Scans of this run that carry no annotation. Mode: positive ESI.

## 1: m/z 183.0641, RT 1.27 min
* 97.9669 | 999
* 97.9606 | 926
* 100.9436 | 524
* 97.9732 | 475
* 100.9500 | 426
* 97.9543 | 390
* 100.9372 | 305
* 97.9795 | 195
* 100.9564 | 110

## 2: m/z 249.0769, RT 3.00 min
* 144.0458 | 999
* 101.0585 | 948
* 101.0521 | 734
* 101.0649 | 721
* 168.0677 | 696
* 114.9925 | 607
* 171.0448 | 594
* 98.0486 | 569
* 190.0688 | 468
* 220.0705 | 443

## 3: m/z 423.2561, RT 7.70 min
* 109.1039 | 999
* 197.1291 | 760
* 105.0752 | 477
* 183.1116 | 455
* 134.1158 | 444
* 203.1035 | 394
* 235.1888 | 366
* 175.1138 | 355
* 95.1152 | 333
* 158.1011 | 333

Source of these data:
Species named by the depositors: Fungi
Acquired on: micrOTOF
Preparation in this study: Crude extracts of fungal pure cultures analysed by UPLC-HR-ESI-MS/MS on a micrOTOF instrument.
Setting: root endosphere of plants, Europe
Method: UPLC-HR-ESI-MS/MS micrOTOF
Material: crude extract of pure culture
Project: Metabolomics-based chemotaxonomy of root endophytic fungi - UPLC-HR-ESI-MS/MS dataset
